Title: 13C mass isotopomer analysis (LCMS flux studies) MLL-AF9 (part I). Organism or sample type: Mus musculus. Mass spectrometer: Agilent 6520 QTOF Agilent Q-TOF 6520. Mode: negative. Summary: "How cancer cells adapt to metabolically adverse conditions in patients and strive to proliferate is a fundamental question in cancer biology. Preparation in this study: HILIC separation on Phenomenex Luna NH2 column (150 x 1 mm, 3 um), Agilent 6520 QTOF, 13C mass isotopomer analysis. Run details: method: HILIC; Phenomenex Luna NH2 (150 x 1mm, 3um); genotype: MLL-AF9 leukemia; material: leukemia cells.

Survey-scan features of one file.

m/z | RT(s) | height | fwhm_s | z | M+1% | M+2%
361.134 | 996 | 1.3e3 | 9 | - | - | -
360.140 | 997 | 3.9e3 | 11 | - | - | -
346.122 | 997 | 3.0e3 | 8 | - | - | -
132.029 | 997 | 2.9e3 | 12 | - | - | -
113.033 | 997 | 2.1e3 | 8 | - | - | -
115.003 | 997 | 1.3e3 | 9 | - | - | -
346.058 | 998 | 2.6e3 | 26 | - | - | -
230.045 | 998 | 1.9e3 | 9 | - | - | -
318.096 | 998 | 1.6e3 | 6 | - | - | -
636.242 | 998 | 1.4e3 | 24 | - | - | -
217.003 | 999 | 3.8e3 | 10 | - | - | -
631.256 | 999 | 1.9e3 | 6 | 2 | 60 | -
185.057 | 999 | 1.6e3 | 8 | - | - | -
314.904 | 1000 | 1.8e3 | 37 | - | - | -
133.015 | 1000 | 1.5e3 | 15 | - | - | -
674.769 | 1001 | 1.9e3 | 8 | 2 | 83 | -
366.063 | 1002 | 4.5e3 | 9 | - | - | -
440.026 | 1002 | 4.0e3 | 8 | 1 | 26 | 25
435.979 | 1002 | 2.1e3 | 9 | 1 | 36 | 67
365.059 | 1003 | 4.4e3 | 8 | - | - | -
255.233 | 1003 | 2.3e3 | 9 | - | - | -
420.006 | 1003 | 1.8e3 | 6 | - | - | -
327.027 | 1003 | 1.3e3 | 5 | - | - | -
271.155 | 1004 | 1.8e3 | 20 | - | - | -
497.979 | 1004 | 1.3e3 | 8 | - | - | -
260.917 | 1005 | 2.7e3 | 24 | - | - | -
286.910 | 1005 | 2.0e3 | 27 | - | - | -
246.057 | 1005 | 1.7e3 | 10 | - | - | -
313.902 | 1005 | 1.4e3 | 14 | - | - | -
246.060 | 1006 | 1.7e3 | 9 | - | - | -
307.077 | 1007 | 4.5e3 | 10 | - | - | -
208.933 | 1007 | 4.2e3 | 29 | - | - | -
308.074 | 1007 | 2.4e3 | 15 | - | - | -
331.915 | 1007 | 1.5e3 | 11 | - | - | -
249.032 | 1008 | 3.5e3 | 13 | - | - | -
276.929 | 1008 | 2.9e3 | 18 | - | - | -
133.012 | 1008 | 1.5e3 | 8 | - | - | -
503.269 | 1009 | 1.7e3 | 6 | - | - | -
162.840 | 1009 | 1.6e3 | 17 | - | - | -
515.280 | 1009 | 1.6e3 | 25 | - | - | -
331.097 | 1009 | 1.3e3 | 10 | - | - | -
261.056 | 1009 | 1.3e3 | 5 | - | - | -
262.056 | 1010 | 2.6e3 | 8 | - | - | -
519.107 | 1010 | 2.6e3 | 12 | 1 | 45 | 62
781.324 | 1010 | 2.3e3 | 8 | 2 | 66 | -
336.896 | 1010 | 1.7e3 | 28 | - | - | -
331.103 | 1010 | 1.5e3 | 14 | - | - | -
388.133 | 1010 | 1.4e3 | 9 | - | - | -
501.264 | 1010 | 1.3e3 | 20 | - | - | -
345.088 | 1011 | 2.6e3 | 11 | - | - | -
319.080 | 1011 | 1.5e3 | 9 | - | - | -
805.984 | 1012 | 2.3e3 | 4 | - | - | -
255.232 | 1013 | 2.5e3 | 161 | - | - | -
217.001 | 1014 | 4.5e3 | 20 | - | - | -
175.041 | 1014 | 4.1e3 | 14 | - | - | -
132.871 | 1014 | 1.4e3 | 11 | - | - | -
635.249 | 1014 | 1.3e3 | 55 | - | - | -
144.867 | 1015 | 2.3e3 | 25 | - | - | -
445.015 | 1015 | 2.2e3 | 11 | - | - | -
404.997 | 1015 | 1.7e3 | 10 | - | - | -
113.015 | 1016 | 5.7e3 | 12 | 1 | 15 | -
351.052 | 1016 | 4.2e3 | 11 | 1 | 20 | -
411.076 | 1017 | 5.5e3 | 9 | - | - | -
350.050 | 1017 | 5.0e3 | 9 | - | - | -
147.030 | 1017 | 4.7e3 | 6 | - | - | -
384.996 | 1017 | 4.1e3 | 9 | 1 | 25 | 26
85.030 | 1017 | 3.7e3 | 12 | - | - | -
372.971 | 1017 | 3.0e3 | 12 | 1 | 26 | -
425.015 | 1017 | 2.9e3 | 11 | 1 | 36 | -
420.968 | 1017 | 2.6e3 | 9 | - | - | -
154.995 | 1017 | 2.2e3 | 11 | - | - | -
369.022 | 1017 | 1.9e3 | 8 | 1 | 24 | -
413.083 | 1017 | 1.5e3 | 13 | - | - | -
192.957 | 1017 | 1.4e3 | 43 | - | - | -
407.002 | 1017 | 1.4e3 | 11 | - | - | -
195.032 | 1018 | 4.0e3 | 14 | 1 | 19 | -
87.009 | 1018 | 2.9e3 | 11 | - | - | -
425.090 | 1018 | 2.5e3 | 9 | 1 | 37 | -
410.085 | 1018 | 1.6e3 | 12 | - | - | -
353.005 | 1018 | 1.6e3 | 7 | - | - | -
195.810 | 1018 | 1.4e3 | 57 | - | - | -
299.005 | 1019 | 1.3e3 | 12 | - | - | -
144.871 | 1020 | 2.7e3 | 18 | - | - | -
154.998 | 1020 | 2.1e3 | 11 | - | - | -
412.083 | 1020 | 1.4e3 | 9 | - | - | -
257.927 | 1021 | 4.3e3 | 7 | - | - | -
206.034 | 1021 | 1.7e3 | 10 | - | - | -
404.132 | 1021 | 1.5e3 | 10 | - | - | -
234.918 | 1021 | 1.5e3 | 23 | - | - | -
82.067 | 1022 | 4.7e3 | 8 | - | - | -
331.920 | 1022 | 1.5e3 | 9 | - | - | -
170.045 | 1023 | 2.7e3 | 9 | - | - | -
160.044 | 1023 | 2.1e3 | 8 | - | - | -
230.016 | 1023 | 1.4e3 | 12 | - | - | -
192.959 | 1023 | 1.2e3 | 21 | - | - | -
274.054 | 1024 | 2.3e3 | 9 | - | - | -
207.068 | 1024 | 1.6e3 | 82 | - | - | -
531.281 | 1024 | 1.3e3 | 17 | - | - | -
423.093 | 1025 | 1.7e3 | 55 | - | - | -
519.109 | 1026 | 2.7e3 | 55 | 1 | 45 | 59
